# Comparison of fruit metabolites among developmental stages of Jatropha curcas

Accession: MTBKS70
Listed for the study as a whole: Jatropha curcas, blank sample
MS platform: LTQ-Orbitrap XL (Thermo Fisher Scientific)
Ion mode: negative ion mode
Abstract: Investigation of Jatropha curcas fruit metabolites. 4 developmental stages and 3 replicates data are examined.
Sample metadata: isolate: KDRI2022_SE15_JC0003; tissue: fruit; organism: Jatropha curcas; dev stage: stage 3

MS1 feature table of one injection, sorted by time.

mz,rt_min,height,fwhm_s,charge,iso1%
331.091,12.69,1.5e5,21,-,-
331.042,12.69,1.3e5,22,-,-
663.221,12.69,1.2e5,16,-,-
331.045,12.69,1.0e5,17,-,-
663.233,12.69,9.8e4,13,-,-
663.050,12.69,9.1e4,16,-,-
331.094,12.69,7.8e4,22,-,-
1278.305,12.69,7.6e4,10,1,75
331.034,12.69,7.2e4,23,-,-
663.088,12.72,2.0e5,14,-,-
663.193,12.72,2.0e5,16,1,28
1303.796,12.72,1.5e5,6,-,-
1468.831,12.72,1.2e5,10,2,93
663.058,12.72,1.2e5,14,1,52
663.227,12.72,1.0e5,13,-,-
663.041,12.72,8.5e4,14,-,-
1302.796,12.72,8.4e4,11,-,-
1346.276,12.72,8.0e4,10,1,56
331.077,12.74,2.8e5,21,-,-
664.161,12.74,2.5e5,16,-,-
1161.250,12.74,2.1e5,16,2,141
1336.307,12.74,1.4e5,17,1,61
422.065,12.74,1.1e5,26,-,-
331.105,12.74,8.4e4,14,-,-
1328.238,12.74,7.0e4,11,-,-
663.173,12.77,2.6e5,17,1,29
663.214,12.77,1.2e5,17,-,-
663.033,12.77,9.8e4,19,-,-
699.116,12.80,5.2e5,24,1,31
726.135,12.80,1.9e5,22,-,-
211.025,12.80,1.7e5,26,-,-
885.106,12.80,6.9e4,22,-,-
465.088,12.82,2.7e5,29,1,24
636.134,12.82,1.9e5,6,1,23
698.186,12.82,7.2e4,13,-,-
474.081,12.85,4.1e5,7,1,18
330.083,12.85,1.8e5,8,-,-
537.108,12.85,1.8e5,13,-,-
597.165,12.85,1.4e5,8,-,-
945.460,12.85,1.4e5,10,1,62
399.053,12.85,1.2e5,10,-,-
1162.395,12.85,1.1e5,11,-,-
445.059,12.85,9.7e4,13,-,-
430.991,12.85,7.8e4,13,-,-
415.027,12.85,7.1e4,10,-,-
505.082,12.88,2.1e5,12,-,-
265.092,12.88,2.0e5,10,-,-
225.056,12.91,9.9e4,15,-,-
205.035,12.93,2.3e5,13,-,-
173.009,12.93,9.5e4,10,-,-
297.118,12.96,1.3e5,8,-,-
112.985,12.99,1.5e5,52,-,-
573.075,12.99,1.2e5,14,-,-
501.266,12.99,8.3e4,7,-,-
487.072,13.02,1.1e5,19,-,-
186.077,13.02,1.1e5,10,-,-
140.986,13.02,7.6e4,17,-,-
386.075,13.02,7.4e4,73,-,-
266.964,13.08,4.1e5,90,-,-
208.054,13.08,2.9e5,265,-,-
395.110,13.08,2.2e5,80,-,-
163.957,13.08,7.4e4,17,-,-
493.118,13.11,3.8e5,12,1,18
295.103,13.13,7.6e5,9,1,11
309.118,13.13,2.4e5,12,-,-
350.097,13.13,2.2e5,80,-,-
539.124,13.13,7.5e4,12,-,-
644.211,13.13,6.8e4,9,-,-
199.058,13.13,6.8e4,55,-,-
536.111,13.16,5.7e5,10,1,21
627.176,13.16,1.6e5,7,-,-
147.066,13.16,1.4e5,10,-,-
329.087,13.16,7.5e4,9,-,-
377.072,13.19,6.7e5,10,1,10
350.087,13.19,4.5e5,12,1,15
342.103,13.19,7.5e4,9,-,-
271.045,13.22,8.0e5,9,1,10
175.025,13.22,2.7e5,14,-,-
628.216,13.22,2.3e5,9,1,20
507.098,13.22,1.7e5,12,1,15
499.077,13.22,1.5e5,7,-,-
682.161,13.22,1.3e5,9,-,-
315.084,13.22,1.1e5,10,-,-
323.098,13.22,9.5e4,12,-,-
179.052,13.22,7.9e4,24,-,-
501.074,13.22,7.0e4,7,-,-
945.460,13.22,6.8e4,22,-,-
225.057,13.25,1.6e5,52,-,-
331.074,13.28,1.0e5,14,-,-
429.033,13.28,9.6e4,17,-,-
412.026,13.31,1.7e5,16,-,-
868.110,13.31,1.4e5,9,1,32
577.059,13.31,1.2e5,9,2,71
246.486,13.31,8.1e4,16,-,-
411.525,13.31,7.2e4,9,-,-
660.650,13.33,1.3e5,14,-,-
1050.288,13.33,1.1e5,12,-,-
330.082,13.36,4.8e5,9,-,-
633.185,13.39,8.9e4,9,-,-
643.149,13.39,7.8e4,9,-,-
159.066,13.39,7.2e4,7,-,-
245.984,13.42,5.5e5,14,-,-
335.018,13.42,2.2e5,14,2,30
660.149,13.42,1.9e5,16,-,-
795.329,13.42,1.1e5,19,2,93
493.118,13.45,5.1e5,11,1,19
536.037,13.45,2.3e5,14,1,20
387.113,13.45,2.3e5,9,-,-
539.124,13.45,2.2e5,11,1,32
512.961,13.45,1.4e5,16,-,-
528.935,13.45,1.4e5,14,-,-
205.071,13.48,1.6e5,7,-,-
199.059,13.48,8.3e4,18,-,-
350.109,13.51,8.0e4,38,-,-
457.155,13.54,2.0e5,9,-,-
179.052,13.54,6.9e4,12,-,-
225.057,13.57,2.8e5,28,-,-
331.102,13.60,1.1e5,9,-,-
242.066,13.60,7.8e4,12,-,-
222.956,13.63,5.8e5,88,-,-
401.021,13.63,4.2e5,76,1,19
368.098,13.63,2.0e5,11,-,-
877.329,13.63,1.1e5,80,-,-
225.054,13.63,1.0e5,21,-,-
204.033,13.63,9.2e4,9,-,-
416.089,13.63,8.4e4,75,-,-
128.959,13.63,8.3e4,75,-,-
205.035,13.63,7.5e4,18,-,-
264.967,13.66,6.7e5,81,-,-
215.032,13.66,5.3e5,23,1,5
384.078,13.66,2.5e5,51,-,-
165.040,13.66,1.3e5,14,-,-
537.145,13.69,1.4e5,12,1,19
293.087,13.71,9.2e4,12,-,-
330.082,13.74,2.8e5,10,-,-
633.185,13.74,8.0e4,10,-,-
551.035,13.77,7.5e5,12,1,19
394.062,13.77,5.0e5,14,1,14
377.072,13.77,3.9e5,12,1,16
304.112,13.77,2.1e5,80,-,-
241.035,13.77,1.3e5,12,-,-
518.245,13.77,1.3e5,7,-,-
429.033,13.77,9.0e4,12,-,-
211.024,13.77,7.9e4,7,-,-
367.043,13.80,7.4e5,16,1,13
825.192,13.80,1.6e5,9,-,-
401.108,13.80,1.4e5,10,-,-
421.061,13.80,1.2e5,14,-,-
699.205,13.80,1.1e5,26,-,-
445.058,13.80,1.0e5,14,-,-
445.192,13.80,8.9e4,7,-,-
142.051,13.80,8.4e4,10,-,-
173.045,13.80,8.0e4,28,-,-
699.116,13.80,7.5e4,9,-,-
159.066,13.80,7.1e4,10,-,-
440.927,13.83,6.9e5,76,1,18
438.930,13.83,5.1e5,76,-,-
1178.427,13.83,5.0e5,76,1,54
876.327,13.83,3.4e5,80,-,-
842.227,13.83,2.4e5,9,1,36
1448.787,13.83,2.3e5,75,1,85
572.064,13.83,1.5e5,76,-,-
833.356,13.83,1.3e5,76,-,-
371.097,13.83,9.6e4,12,-,-
529.095,13.83,8.6e4,9,-,-
539.124,13.86,3.8e5,10,1,28
347.098,13.86,3.4e5,10,-,-
164.950,13.86,1.7e5,80,-,-
1319.647,13.86,1.5e5,42,1,93
865.295,13.86,1.2e5,73,-,-
963.499,13.86,1.2e5,24,-,-
411.097,13.86,1.0e5,73,-,-
713.087,13.86,9.0e4,10,-,-
225.057,13.89,1.9e5,14,-,-
217.072,13.89,7.6e4,9,-,-
174.956,13.89,7.6e4,21,-,-
1049.287,13.92,2.1e5,80,-,-
1135.656,13.92,7.8e4,24,-,-
444.921,13.92,7.4e4,54,-,-
399.024,13.95,6.8e5,76,1,15
1145.683,13.95,6.2e5,80,1,64
698.213,13.95,4.0e5,75,-,-
962.496,13.95,2.1e5,40,-,-
1051.284,13.95,9.6e4,26,-,-
1180.434,13.95,9.0e4,42,-,-
439.934,13.95,8.7e4,54,-,-
479.139,13.97,1.6e5,9,1,23
242.051,13.97,1.5e5,19,-,-
431.213,13.97,1.4e5,9,-,-
510.154,13.97,1.4e5,76,-,-
381.014,13.97,1.3e5,73,-,-
208.063,13.97,1.2e5,69,-,-
1011.303,13.97,8.2e4,7,-,-
195.051,14.03,1.3e5,142,-,-
383.011,14.03,7.8e4,42,-,-
672.242,14.06,1.0e5,7,-,-
567.191,14.09,1.4e5,9,-,-
199.062,14.09,7.9e4,33,-,-
463.019,14.12,7.2e5,10,1,18
306.046,14.12,1.7e5,9,-,-
215.056,14.12,1.1e5,9,-,-
1343.734,14.12,7.9e4,8,-,-
667.207,14.12,7.5e4,7,-,-
467.013,14.12,6.9e4,9,-,-
289.056,14.15,5.0e5,10,-,-
563.035,14.15,4.7e5,10,1,26
111.045,14.15,3.0e5,8,-,-
279.027,14.15,2.6e5,10,-,-
1073.375,14.15,2.5e5,12,1,49
857.445,14.15,1.7e5,10,1,52
406.062,14.15,1.5e5,12,-,-
433.061,14.15,1.4e5,9,-,-
509.090,14.15,1.3e5,10,-,-
343.058,14.15,1.3e5,7,-,-
381.040,14.15,1.0e5,8,-,-
341.018,14.15,9.4e4,8,-,-
333.046,14.15,9.2e4,9,-,-
405.103,14.15,8.6e4,7,-,-
525.064,14.15,6.8e4,7,-,-
389.072,14.18,6.5e5,8,-,-
379.043,14.18,4.4e5,8,-,-
483.077,14.18,3.6e5,10,1,23
281.024,14.18,1.2e5,9,-,-
727.135,14.18,1.1e5,7,-,-
155.035,14.18,1.1e5,10,-,-
441.033,14.18,8.0e4,10,-,-
575.124,14.18,7.0e4,12,-,-
225.057,14.20,1.5e5,12,-,-
1173.392,14.23,1.1e5,12,-,-
199.063,14.23,7.7e4,13,-,-
347.098,14.26,1.6e5,10,-,-
401.108,14.26,8.0e4,10,-,-
204.991,14.29,7.6e5,10,-,-
999.339,14.29,4.4e5,10,1,55
481.097,14.29,3.6e5,16,1,24
347.021,14.29,2.2e5,8,-,-
206.988,14.29,2.2e5,12,-,-
232.009,14.29,2.0e5,16,-,-
783.408,14.29,1.8e5,10,1,40
337.020,14.29,1.7e5,7,-,-
259.009,14.29,1.5e5,10,-,-
237.001,14.29,1.4e5,12,-,-
166.999,14.29,1.1e5,8,-,-
391.946,14.29,1.1e5,8,-,-
266.981,14.29,9.9e4,12,-,-
501.087,14.29,7.4e4,8,-,-
266.991,14.29,7.0e4,7,-,-
362.993,14.32,2.4e5,8,-,-
169.017,14.32,2.3e5,12,-,-
392.977,14.32,1.6e5,10,-,-
169.009,14.32,1.4e5,12,-,-
124.016,14.32,1.3e5,12,-,-
536.133,14.32,1.3e5,8,-,-
169.006,14.32,1.3e5,7,-,-
169.023,14.32,1.2e5,8,-,-
953.430,14.32,1.0e5,7,-,-
169.020,14.32,9.8e4,10,-,-
382.999,14.32,8.7e4,8,-,-
169.005,14.32,8.6e4,10,-,-
298.971,14.32,7.6e4,8,-,-
349.077,14.32,7.2e4,13,-,-
655.150,14.32,7.0e4,7,-,-
169.009,14.34,9.6e4,10,-,-
531.134,14.40,1.6e5,16,-,-
755.096,14.40,1.5e5,10,1,25
767.133,14.40,1.2e5,10,-,-
412.018,14.42,1.6e5,6,-,-
433.004,14.42,1.1e5,11,-,-
1229.102,14.42,1.1e5,13,-,-
845.035,14.42,1.0e5,10,-,-
1172.161,14.42,8.9e4,8,-,-
897.158,14.42,8.6e4,10,-,-
577.332,14.42,7.4e4,15,-,-
411.033,14.45,3.0e5,10,-,-
1241.348,14.45,2.1e5,11,1,59
1025.417,14.45,1.9e5,11,1,56
743.096,14.45,1.5e5,8,-,-
893.126,14.45,1.4e5,8,-,-
411.040,14.45,1.3e5,10,-,-
411.001,14.45,1.1e5,12,-,-
411.058,14.45,1.0e5,6,-,-
479.010,14.45,9.8e4,10,-,-
854.096,14.45,8.3e4,6,-,-
591.085,14.45,7.7e4,10,-,-
198.988,14.48,1.2e5,18,-,-
494.983,14.48,9.3e4,6,-,-
355.103,14.50,3.6e5,12,1,18
865.196,14.53,8.8e4,10,-,-
197.045,14.56,1.8e5,9,-,-
755.181,14.56,1.5e5,9,1,44
899.138,14.56,1.1e5,9,-,-
208.063,14.56,1.1e5,12,-,-
153.055,14.56,8.3e4,9,-,-
229.071,14.59,5.3e5,9,-,-
523.084,14.59,2.3e5,9,-,-
717.186,14.59,9.4e4,5,-,-
409.134,14.59,9.0e4,9,-,-
117.056,14.59,8.9e4,12,-,-
578.179,14.59,8.6e4,12,-,-
225.069,14.59,7.4e4,59,-,-
836.217,14.62,3.6e5,9,1,35
707.077,14.62,1.9e5,9,-,-
651.249,14.62,1.4e5,9,-,-
225.054,14.62,8.9e4,32,-,-
709.074,14.62,8.6e4,7,-,-
380.155,14.65,2.5e5,9,-,-
323.134,14.65,1.2e5,12,-,-
307.103,14.65,7.1e4,14,-,-
345.082,14.68,2.6e5,9,-,-
401.108,14.68,1.8e5,11,-,-
227.056,14.68,1.1e5,11,-,-
164.071,14.68,9.8e4,9,-,-
173.045,14.68,9.2e4,30,-,-
195.030,14.68,7.9e4,9,-,-
299.076,14.68,7.8e4,9,-,-
648.185,14.68,7.3e4,9,-,-
350.097,14.71,2.8e5,230,-,-
499.144,14.71,1.9e5,14,-,-
963.499,14.71,1.1e5,35,-,-
199.060,14.71,8.1e4,16,-,-
407.024,14.71,7.9e4,7,-,-
577.358,14.71,6.8e4,9,-,-
361.113,14.74,1.2e5,7,-,-
386.075,14.74,8.7e4,35,-,-
570.067,14.77,7.9e5,37,-,-
175.061,14.77,1.8e5,9,-,-
1049.287,14.77,1.7e5,38,-,-
572.064,14.77,1.6e5,117,-,-
208.063,14.77,1.4e5,131,-,-
640.216,14.77,1.3e5,9,1,42
441.931,14.77,1.1e5,33,-,-
533.149,14.77,1.1e5,7,-,-
1011.253,14.77,1.1e5,11,1,61
161.960,14.77,1.0e5,53,-,-
699.217,14.77,1.0e5,14,-,-
351.128,14.77,8.0e4,11,-,-
366.112,14.77,6.7e4,21,-,-
291.108,14.79,6.5e5,9,1,13
1157.311,14.79,1.8e5,9,1,59
179.058,14.79,1.1e5,38,-,-
465.124,14.79,9.6e4,7,-,-
578.151,14.82,1.8e5,9,2,68
170.046,14.85,2.3e5,11,-,-
225.055,14.85,9.1e4,28,-,-
1448.786,14.88,2.4e5,35,-,-
1319.647,14.88,1.9e5,33,1,74
383.011,14.88,9.1e4,95,-,-
179.053,14.88,8.1e4,12,-,-
443.928,14.88,7.6e4,30,-,-
350.109,14.88,7.3e4,31,-,-
199.062,14.88,6.9e4,14,-,-
659.393,14.91,6.5e5,239,-,-
529.167,14.91,2.5e5,45,-,-
371.097,14.91,7.9e4,11,-,-
344.098,14.94,8.6e4,11,-,-
217.119,14.97,1.1e5,9,-,-
375.056,14.97,8.9e4,21,-,-
819.077,15.00,1.9e5,95,-,-
112.985,15.00,1.3e5,49,-,-
813.076,15.03,2.5e5,16,1,46
756.190,15.03,1.1e5,9,-,-
438.072,15.09,5.7e5,11,1,17
398.166,15.09,4.6e5,11,1,23
281.098,15.09,3.3e5,11,-,-
146.082,15.09,2.8e5,9,-,-
254.079,15.09,2.7e5,11,-,-
366.082,15.09,1.5e5,9,-,-
264.108,15.09,1.2e5,9,-,-
1036.181,15.09,8.5e4,10,1,50
256.076,15.09,7.7e4,9,-,-
442.066,15.09,7.2e4,7,-,-
309.118,15.12,2.2e5,9,-,-
161.082,15.12,1.8e5,10,-,-
401.108,15.15,1.3e5,9,-,-
933.192,15.15,9.9e4,10,-,-
550.176,15.18,2.3e5,12,1,27
279.108,15.18,1.3e5,10,-,-
345.082,15.18,1.2e5,7,-,-
1322.648,15.18,9.7e4,82,-,-
945.460,15.20,7.4e4,7,1,50
394.062,15.23,7.6e5,10,1,10
699.116,15.23,3.7e5,7,1,25
421.061,15.23,1.9e5,10,-,-
1012.249,15.23,1.3e5,7,-,-
1161.393,15.23,1.3e5,7,-,-
429.033,15.23,1.1e5,7,-,-
555.029,15.23,8.9e4,9,-,-
465.087,15.23,8.3e4,7,-,-
199.065,15.23,7.3e4,16,-,-
225.056,15.26,1.4e5,33,-,-
179.052,15.26,8.9e4,39,-,-
315.108,15.26,7.2e4,7,-,-
645.129,15.29,2.1e5,9,-,-
843.182,15.29,1.7e5,10,1,32
519.053,15.29,1.2e5,10,-,-
604.113,15.29,1.1e5,9,-,-
1146.285,15.29,8.8e4,10,1,56
832.186,15.29,8.7e4,9,-,-
617.113,15.32,1.0e5,12,-,-
727.192,15.35,3.6e5,9,1,27
